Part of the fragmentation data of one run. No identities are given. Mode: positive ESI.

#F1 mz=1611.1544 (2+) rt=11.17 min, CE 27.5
strong (>30%): 261.5839 672.7207 759.8026 765.4886 766.4969 808.5782 824.5740 1286.5049

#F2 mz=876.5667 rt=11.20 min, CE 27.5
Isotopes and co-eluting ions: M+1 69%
strong (>30%): 86.0967 146.9822 625.5183 749.5120
medium (5-30%): 91.9480 91.9545 603.5375 808.5885
weak (<5%): 95.0861 465.2430

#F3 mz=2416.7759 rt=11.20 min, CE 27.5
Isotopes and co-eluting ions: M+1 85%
strong (>30%): 625.5187 626.5217 749.5110 750.5164 808.5837 809.5899
medium (5-30%): 198.0894 507.5137 603.5378 604.5405 627.5259 751.5276 810.5818
weak (<5%): 184.0727 193.1930 459.4854

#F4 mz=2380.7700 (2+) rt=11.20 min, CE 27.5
strong (>30%): 625.5182 749.5115 808.5847
medium (5-30%): 603.5362 626.5216 750.5143 809.5878 1594.1855 1595.1830
weak (<5%): 800.6221

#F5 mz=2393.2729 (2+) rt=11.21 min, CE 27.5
strong (>30%): 625.5180 749.5114 808.5848 809.5878
medium (5-30%): 603.5356 626.5207 649.5185 750.5145 773.5132 800.6232 810.5929 832.5874 1594.1678
weak (<5%): 604.5433 650.5297 774.5137 833.5897 1595.1968

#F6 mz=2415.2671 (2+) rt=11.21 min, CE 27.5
strong (>30%): 625.5186 749.5108 808.5852 809.5883
medium (5-30%): 603.5380 626.5221 750.5123 810.5956 1594.1837 1595.1772 1596.1951
weak (<5%): 604.5344 800.6248 2474.9824 4523.0415

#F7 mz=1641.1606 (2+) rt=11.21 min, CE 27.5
strong (>30%): 625.5182 649.5156 749.5142 750.5148 808.5884 809.5850
medium (5-30%): 402.6891 412.4668 592.5882 626.5248 832.5884 1868.2913 2735.4648

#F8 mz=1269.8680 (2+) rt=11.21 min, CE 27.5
strong (>30%): 625.5198 626.5237 749.5170 808.5822 809.5947
medium (5-30%): 179.6312 180.6037 229.9295 342.4500 396.1839 439.4261 603.5381 750.5244 767.1583 798.6319 1068.8831 1434.4376

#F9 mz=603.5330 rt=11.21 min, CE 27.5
strong (>30%): 57.0702 67.0546 71.0857 81.0703 83.0858 85.1019 91.9488 91.9552 95.0862 97.1016 109.1019 135.1301 152.0891 354.6748 603.5298

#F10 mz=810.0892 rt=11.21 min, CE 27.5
strong (>30%): 146.9823 184.0740
medium (5-30%): 86.0967 604.5405 626.5217
weak (<5%): 750.5172

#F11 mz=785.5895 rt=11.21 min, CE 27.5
strong (>30%): 184.0738
medium (5-30%): 91.9483 91.9549
weak (<5%): 86.0967 125.0002

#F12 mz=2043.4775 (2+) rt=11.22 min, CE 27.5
strong (>30%): 603.5410 625.5175 749.5114 750.5150 808.5870 809.5935 1586.7013 2772.0425
medium (5-30%): 456.9551 567.0867 626.5216 735.7252 749.3738

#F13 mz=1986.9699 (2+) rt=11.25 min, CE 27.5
strong (>30%): 625.5183 749.5116 808.5848 809.5881
medium (5-30%): 603.5363 626.5216 750.5145 1594.1840
weak (<5%): 604.5388 810.5921 1595.1897

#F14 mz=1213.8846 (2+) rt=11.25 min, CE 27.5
strong (>30%): 625.5190 626.5193 649.5180 749.5099 773.5082 808.5815
medium (5-30%): 224.0960 242.8740 408.4727 431.0427 603.5424 650.5244 750.5136 809.5917 832.5867 833.5858 870.3510

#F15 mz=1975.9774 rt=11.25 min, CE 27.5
strong (>30%): 146.9821 184.0739 625.5181 749.5115 808.5830
medium (5-30%): 198.0893 599.5041 603.5389 604.5400 626.5253 723.4944 750.5191 786.6082 809.5894
weak (<5%): 188.0448 749.6284 782.5726 936.4305

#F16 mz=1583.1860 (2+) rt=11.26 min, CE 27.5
strong (>30%): 625.5181 626.5218 749.5111 750.5153 786.6031 808.5841 809.5872
medium (5-30%): 502.3306 506.3658 603.5359 604.5428 627.5271 751.5229 787.6063 800.6235 810.5933 1191.3842 1572.2015 1573.2063 1595.1802
weak (<5%): 503.3372 788.6022 1190.8900

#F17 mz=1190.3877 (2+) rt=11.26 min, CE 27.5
strong (>30%): 184.0738
medium (5-30%): 502.3307 507.4467 603.5403 625.5167 626.5226 749.5084 750.5201 786.6031 808.5826 809.5910
weak (<5%): 198.0904 568.1475 653.4324 703.6666 708.9911 1100.1483

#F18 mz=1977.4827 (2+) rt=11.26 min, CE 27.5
strong (>30%): 625.5183 749.5115 786.6022 808.5847 809.5874
medium (5-30%): 603.5382 626.5228 750.5153 751.5215 787.6058 800.6226 810.5935 1572.1802 1573.2076 1594.1903 1595.2214
weak (<5%): 465.2398 502.3322 604.5404 625.6202 627.5287 788.6115 1596.1821

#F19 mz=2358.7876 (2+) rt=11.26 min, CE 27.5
strong (>30%): 786.6053 1572.1862
medium (5-30%): 405.4055 507.5441 518.3763 532.4119 625.5151 668.9214 697.8421 749.5143 770.5682 787.6064 796.3246 800.6292 808.5903 1078.0540 1573.1857

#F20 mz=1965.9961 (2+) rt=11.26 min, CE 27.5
strong (>30%): 786.6030
medium (5-30%): 507.6298 612.0686 625.5198 626.5242 699.3641 749.5139 787.6080 788.6057 800.6228 808.5894 809.5816 1149.3514 1439.7676 1572.2231 1573.2177 1576.4840 1956.9939 3513.4634 3881.5515
weak (<5%): 351.9950 356.2462 428.4255

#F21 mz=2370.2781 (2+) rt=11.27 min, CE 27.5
strong (>30%): 625.5177 749.5110 808.5848 809.5865
medium (5-30%): 543.0074 603.5349 626.5201 750.5075 786.6057 787.6047 810.5966 857.1347 1362.1787 1594.1591 1595.1652 2322.0940
weak (<5%): 427.5022 737.5277 749.9385

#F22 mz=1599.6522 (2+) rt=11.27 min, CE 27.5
strong (>30%): 603.5399 625.5175 626.5167 627.5304 786.6043 787.6105 808.5861 809.5917 811.6014 812.6107 813.6264
medium (5-30%): 323.8987 359.9655 502.3391 604.5316 749.5145 810.5990

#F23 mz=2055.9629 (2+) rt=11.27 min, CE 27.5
strong (>30%): 625.5172 749.5114 808.5856 809.5874
medium (5-30%): 603.5365 626.5203 750.5186 1594.1866 1595.1716 3858.1604
weak (<5%): 619.3975 1135.4774 2390.2993 2712.0637

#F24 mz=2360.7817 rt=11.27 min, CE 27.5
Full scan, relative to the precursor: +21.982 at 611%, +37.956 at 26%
strong (>30%): 184.0740
medium (5-30%): 185.0767 786.6111 787.6080
weak (<5%): 808.5839

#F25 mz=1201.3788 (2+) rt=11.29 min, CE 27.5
strong (>30%): 625.5187 749.5120 808.5850
medium (5-30%): 603.5364 604.5392 626.5216 750.5148 809.5886
weak (<5%): 198.0896 465.2389

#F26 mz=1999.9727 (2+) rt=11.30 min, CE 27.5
strong (>30%): 625.5196 749.5114 808.5837 809.5889
medium (5-30%): 603.5395 604.5394 626.5224 649.5178 650.5262 750.5129 773.5110 800.6164 832.5797 833.5900 1594.1744
weak (<5%): 321.5269 402.2721 627.5305 1595.1544

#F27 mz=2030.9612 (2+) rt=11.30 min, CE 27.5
strong (>30%): 625.5196 749.5139 808.5862 809.5909
medium (5-30%): 507.5535 603.5356 626.5259 708.9211 750.5176 751.5260 810.5969 1243.2332 1319.6150 1530.9478 1595.0841 1821.4989 3352.7585

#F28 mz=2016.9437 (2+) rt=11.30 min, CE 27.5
strong (>30%): 625.5196 749.5131 808.5850 809.5872
medium (5-30%): 603.5394 604.5457 626.5255 750.5173 1226.0802 1595.1901 2791.9165
weak (<5%): 298.2623 597.1787

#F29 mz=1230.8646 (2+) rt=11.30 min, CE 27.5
strong (>30%): 625.5178 626.5267 749.5119 808.5852 809.5911
medium (5-30%): 226.9301 237.2612 356.3389 463.6497 603.5397 750.5156 1221.8450

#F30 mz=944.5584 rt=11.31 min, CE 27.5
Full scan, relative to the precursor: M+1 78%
strong (>30%): 86.0967 91.9520 146.9825 603.5339 625.5189 749.5078
medium (5-30%): 316.9539 548.9805 571.3585 624.6006 808.5746 816.5042

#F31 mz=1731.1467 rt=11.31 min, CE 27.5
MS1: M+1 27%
strong (>30%): 146.9825 625.5179 626.5230 749.5133 750.5146 808.5840 809.5931
medium (5-30%): 125.7129 146.9919 162.8554 219.3206 253.5504 457.2527 522.2628 603.5412 666.9503 1408.1372

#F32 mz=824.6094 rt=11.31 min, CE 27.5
strong (>30%): 162.9561 184.0739
medium (5-30%): 86.0967 91.9511 765.4871

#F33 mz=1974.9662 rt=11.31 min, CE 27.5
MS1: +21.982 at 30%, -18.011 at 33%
strong (>30%): 146.9818 184.0738 625.5182 626.5212 749.5115 808.5903 809.5885
medium (5-30%): 149.1878 162.9813 226.9531 252.5648 282.4460 370.2227 513.1473 603.5447 782.5747 936.6168 1190.3879

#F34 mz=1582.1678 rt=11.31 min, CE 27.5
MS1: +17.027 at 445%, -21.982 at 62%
strong (>30%): 146.9820 184.0735 625.5176 626.5234 749.5153 808.5867
medium (5-30%): 135.2297 146.4171 147.8947 215.1782 307.1654 460.9059 603.5410 624.5426 717.3249 750.5188 1109.0692 1524.0005

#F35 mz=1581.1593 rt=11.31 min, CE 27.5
strong (>30%): 146.9817 184.0737 625.5207 660.1609 678.7081 700.0206 749.5108 808.5831
medium (5-30%): 131.5282 197.9204 250.2877 436.4615 553.8618

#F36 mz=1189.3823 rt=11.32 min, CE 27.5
strong (>30%): 86.0966 91.9482 91.9548 146.9822
medium (5-30%): 457.1955 507.4155 507.7094 603.5466 604.5444 625.5153 749.5099 809.5808 1098.9680

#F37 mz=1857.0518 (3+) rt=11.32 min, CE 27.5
strong (>30%): 625.5187 749.5119 808.5859 809.5939
medium (5-30%): 519.6140 541.1368 559.9752 603.5490 626.5239 735.9551 750.5090 1488.5637 1579.4574 2329.3975 3429.7273

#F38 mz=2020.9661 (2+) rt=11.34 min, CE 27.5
strong (>30%): 625.5184 749.5106 808.5853 809.5897
medium (5-30%): 603.5334 626.5226 750.5137 810.5949 1594.1798 1595.1909
weak (<5%): 1360.1707 1596.1763

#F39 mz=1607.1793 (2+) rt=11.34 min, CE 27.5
strong (>30%): 625.5179 626.5195 749.5125 808.5834 809.5931
medium (5-30%): 265.9768 418.3049 453.3813 472.2896 499.5205 603.5389 649.5164 650.5230 750.5132 773.5121 832.5843 833.5912

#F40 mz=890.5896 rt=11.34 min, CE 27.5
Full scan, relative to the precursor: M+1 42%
strong (>30%): 86.0967 91.9527 146.9822 625.5181 749.5036
medium (5-30%): 83.9676 177.0023 363.1493 460.0202 462.0850 520.5900 603.5344 649.5095 808.5768 824.4147

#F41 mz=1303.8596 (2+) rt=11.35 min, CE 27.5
strong (>30%): 625.5182 749.5114 808.5840 809.5886
medium (5-30%): 285.6206 306.9104 595.5217 603.5352 626.5248 750.5071 895.8581 1592.5861 1675.7007
weak (<5%): 195.0717 281.7093 319.5605 386.7501

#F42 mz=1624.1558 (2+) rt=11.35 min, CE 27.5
strong (>30%): 625.5164 749.5091 808.5839 809.5947
medium (5-30%): 240.4813 259.4217 335.0064 344.5684 382.0322 396.8114 442.3666 507.2339 532.2625 603.5327 626.5237 750.5153 1130.9740 1227.5884 1696.4626 2516.7417 2609.5322

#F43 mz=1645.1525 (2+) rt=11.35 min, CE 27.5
strong (>30%): 625.5190 626.5235 749.5178 750.5201 808.5839 809.5933
medium (5-30%): 275.8469 316.6255 370.3041 603.5418 650.5428 1137.8799 1213.8773 1651.2170 2160.6414 2265.7385 3148.5674

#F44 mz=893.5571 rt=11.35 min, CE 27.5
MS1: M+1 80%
strong (>30%): 86.0966 91.9498 146.9824 625.5199 749.5125 808.5903
medium (5-30%): 98.8671 150.9008 210.1954 224.2529 397.4791 576.2393 603.5333

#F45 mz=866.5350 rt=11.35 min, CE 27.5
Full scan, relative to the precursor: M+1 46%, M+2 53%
strong (>30%): 86.0967 91.9529 146.9822 625.5170 749.5059 808.5814
medium (5-30%): 91.9468 202.0117 214.1873 219.8089 395.2595 603.5368 640.1497 648.7342 649.7067 788.2577

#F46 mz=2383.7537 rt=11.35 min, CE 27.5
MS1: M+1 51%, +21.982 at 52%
strong (>30%): 625.5181 626.5234 749.5144 750.5190 808.5881 809.5886
medium (5-30%): 184.0730 198.0891 209.4570 217.7771 217.9813 267.4510 284.4822 286.7303 526.8136 603.5396 604.5505 627.5220 751.5217 810.5994 2054.8540

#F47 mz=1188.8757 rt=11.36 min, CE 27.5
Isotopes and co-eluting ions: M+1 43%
strong (>30%): 91.9517 146.9824 625.5172
medium (5-30%): 86.0967 213.2723 435.7979 599.5016 626.5178 714.0110 723.4955 749.5068 762.9622 808.5781 895.8643 910.6948 1097.5665

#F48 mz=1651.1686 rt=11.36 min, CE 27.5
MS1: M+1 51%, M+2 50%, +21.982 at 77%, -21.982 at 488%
strong (>30%): 184.0738
medium (5-30%): 146.9816 200.1331 302.8701 362.7156 368.0909 378.2006 403.8411 480.3183 507.0496 625.5146 749.5153 808.5825 809.5958 811.4503 1135.0205 1601.7301

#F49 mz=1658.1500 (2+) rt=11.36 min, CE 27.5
strong (>30%): 625.5152 749.5237 808.5835 809.5897
medium (5-30%): 257.4930 338.5573 402.4333 509.5894 603.5323 626.5195 646.2361 750.5089 885.4199 2998.4517

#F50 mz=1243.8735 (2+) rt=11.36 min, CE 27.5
strong (>30%): 625.5194 626.5270 749.5143 808.5867 809.5920
medium (5-30%): 186.8033 192.7254 203.7060 263.3725 330.6661 354.9431 467.0445 603.5388 604.5391 750.5167

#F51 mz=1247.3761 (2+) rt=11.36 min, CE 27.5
strong (>30%): 625.5236 649.5203 749.5098 750.5198 773.5159 808.5875
medium (5-30%): 171.5775 248.5242 832.5828 833.5885 1228.1552 1732.4884 2484.0105

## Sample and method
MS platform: Thermo Q Exactive Orbitrap
Run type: pooled QC
Sample: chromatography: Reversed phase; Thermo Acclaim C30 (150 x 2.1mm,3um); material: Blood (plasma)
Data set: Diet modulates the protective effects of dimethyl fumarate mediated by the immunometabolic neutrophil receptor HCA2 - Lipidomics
